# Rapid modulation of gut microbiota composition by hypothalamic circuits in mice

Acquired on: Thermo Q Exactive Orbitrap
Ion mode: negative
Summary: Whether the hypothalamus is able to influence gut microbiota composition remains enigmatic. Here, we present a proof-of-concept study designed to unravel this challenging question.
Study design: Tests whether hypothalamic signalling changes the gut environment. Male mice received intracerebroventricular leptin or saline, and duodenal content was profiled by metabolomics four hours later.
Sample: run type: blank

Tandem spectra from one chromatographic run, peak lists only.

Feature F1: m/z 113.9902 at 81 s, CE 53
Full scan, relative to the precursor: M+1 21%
+++ (over 30%): 91.9911, 57.6604, 82.2510, 69.9994, 78.0486, 80.3939, 51.0893.

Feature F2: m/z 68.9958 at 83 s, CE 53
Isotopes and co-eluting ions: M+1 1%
+++ (over 30%): 54.8184, 56.5884.

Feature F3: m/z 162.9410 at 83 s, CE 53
+++ (over 30%): 61.9883. + (up to 10%): 137.9739, 62.9836, 100.9521, 56.0514, 95.1103.

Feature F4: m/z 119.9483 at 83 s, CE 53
+++ (over 30%): 61.9884.

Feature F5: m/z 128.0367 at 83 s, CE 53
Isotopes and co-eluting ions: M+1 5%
+++ (over 30%): 128.0369. + (up to 10%): 90.8802, 56.9041, 108.9507.

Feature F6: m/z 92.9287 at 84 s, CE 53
+++ (over 30%): 92.9290. ++ (10 to 30%): 88.1477, 62.0612, 66.4280.

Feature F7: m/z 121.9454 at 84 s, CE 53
+++ (over 30%): 61.9884. + (up to 10%): 91.9917.

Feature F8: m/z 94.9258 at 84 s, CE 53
+++ (over 30%): 94.9260. ++ (10 to 30%): 64.8772, 67.5878, 54.9413, 62.3894, 72.8474.

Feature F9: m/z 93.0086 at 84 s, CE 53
+++ (over 30%): 72.4065, 80.1096, 57.7707, 63.5555.

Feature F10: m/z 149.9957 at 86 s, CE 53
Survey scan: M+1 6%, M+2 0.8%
+++ (over 30%): 149.9958, 106.0060. ++ (10 to 30%): 92.1758, 115.8272, 123.1767, 60.9858, 51.5887.

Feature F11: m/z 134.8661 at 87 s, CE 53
+++ (over 30%): 134.8667, 99.9267. ++ (10 to 30%): 92.0262, 65.0145. + (up to 10%): 91.9892, 91.9943, 66.0100.

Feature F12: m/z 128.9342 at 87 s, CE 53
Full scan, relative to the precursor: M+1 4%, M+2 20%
+++ (over 30%): 84.9437, 91.9898. ++ (10 to 30%): 99.9268, 103.2459, 87.6407, 81.7903.

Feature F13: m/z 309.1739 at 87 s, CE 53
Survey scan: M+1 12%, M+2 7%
+++ (over 30%): 96.9612, 79.9577. ++ (10 to 30%): 95.9532, 309.1752. + (up to 10%): 277.0845, 272.1717, 51.0443.

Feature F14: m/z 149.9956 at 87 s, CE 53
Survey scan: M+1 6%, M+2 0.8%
+++ (over 30%): 92.9290, 91.9880, 124.3861, 142.7928, 148.3569, 62.8339.

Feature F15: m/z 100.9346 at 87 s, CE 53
+++ (over 30%): 97.6565, 51.6985, 64.7071.

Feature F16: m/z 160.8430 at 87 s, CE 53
+++ (over 30%): 160.8433, 91.9938, 140.0851, 100.1117, 65.9988.

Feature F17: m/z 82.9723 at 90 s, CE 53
+++ (over 30%): 57.9569, 69.4531.

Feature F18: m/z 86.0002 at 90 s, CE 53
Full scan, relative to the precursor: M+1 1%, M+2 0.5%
+++ (over 30%): 86.0002.

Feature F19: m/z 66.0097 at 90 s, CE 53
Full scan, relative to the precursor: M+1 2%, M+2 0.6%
+++ (over 30%): 66.0098.

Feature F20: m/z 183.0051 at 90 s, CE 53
+++ (over 30%): 68.9959. ++ (10 to 30%): 112.9871.

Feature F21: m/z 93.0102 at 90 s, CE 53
+++ (over 30%): 93.0103, 65.0145. ++ (10 to 30%): 65.9986, 64.0067.

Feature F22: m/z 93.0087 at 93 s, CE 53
+++ (over 30%): 93.0103, 65.0148. ++ (10 to 30%): 65.9989, 64.0070, 50.9731.

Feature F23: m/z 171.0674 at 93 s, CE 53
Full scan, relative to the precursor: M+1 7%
+++ (over 30%): 91.9927, 131.8723, 64.6752.

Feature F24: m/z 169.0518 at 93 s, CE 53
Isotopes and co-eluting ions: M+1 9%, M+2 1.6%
+++ (over 30%): 85.0300, 91.9909, 83.0145, 169.0519, 88.0131, 66.0139.

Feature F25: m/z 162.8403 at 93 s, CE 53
+++ (over 30%): 61.9883. ++ (10 to 30%): 162.8410. + (up to 10%): 91.9895, 129.0292, 143.9310, 58.0246, 65.9986.

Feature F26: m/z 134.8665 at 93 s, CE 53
+++ (over 30%): 134.8668, 99.9269. ++ (10 to 30%): 92.0264, 65.0146. + (up to 10%): 91.9922, 66.0099.

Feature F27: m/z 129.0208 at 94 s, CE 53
+++ (over 30%): 84.9438, 85.0304. ++ (10 to 30%): 91.9926, 118.0922, 100.0829.

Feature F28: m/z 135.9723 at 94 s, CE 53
+++ (over 30%): 61.9883. ++ (10 to 30%): 135.9726. + (up to 10%): 92.0454, 109.1016, 69.0708.

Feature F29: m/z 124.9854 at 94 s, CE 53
+++ (over 30%): 61.9883. + (up to 10%): 96.9614, 68.4266, 77.5237, 51.1184.

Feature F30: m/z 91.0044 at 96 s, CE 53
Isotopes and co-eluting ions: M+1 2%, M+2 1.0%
+++ (over 30%): 55.9911.

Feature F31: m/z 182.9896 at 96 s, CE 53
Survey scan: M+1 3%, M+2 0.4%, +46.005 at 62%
+++ (over 30%): 68.9958. ++ (10 to 30%): 112.9871.

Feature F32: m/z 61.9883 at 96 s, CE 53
+++ (over 30%): 61.9883.

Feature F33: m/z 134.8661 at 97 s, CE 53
+++ (over 30%): 134.8668, 99.9268. ++ (10 to 30%): 92.0263, 65.0147. + (up to 10%): 107.0376.

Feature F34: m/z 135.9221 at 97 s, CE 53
+++ (over 30%): 61.9884. + (up to 10%): 91.9912, 95.5839, 111.6959, 123.7385, 87.4543, 84.8378, 85.2806, 52.2940, 53.3704.

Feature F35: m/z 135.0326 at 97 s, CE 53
+++ (over 30%): 92.0264, 99.9268, 65.0146, 135.0326, 91.9915. ++ (10 to 30%): 66.0096.

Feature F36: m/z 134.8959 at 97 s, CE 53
+++ (over 30%): 134.8960, 99.9271, 92.0266, 65.0148. ++ (10 to 30%): 91.9933, 125.8270, 70.9438, 82.0865.

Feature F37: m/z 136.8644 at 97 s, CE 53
+++ (over 30%): 136.8640. ++ (10 to 30%): 99.9270, 91.9901, 122.1334.

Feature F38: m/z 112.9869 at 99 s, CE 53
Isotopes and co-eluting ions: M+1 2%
+++ (over 30%): 68.9959.

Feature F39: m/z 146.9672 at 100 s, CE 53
+++ (over 30%): 61.9884.

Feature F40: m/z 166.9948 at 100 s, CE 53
+++ (over 30%): 68.9959. ++ (10 to 30%): 91.9926, 154.1868, 87.0738.
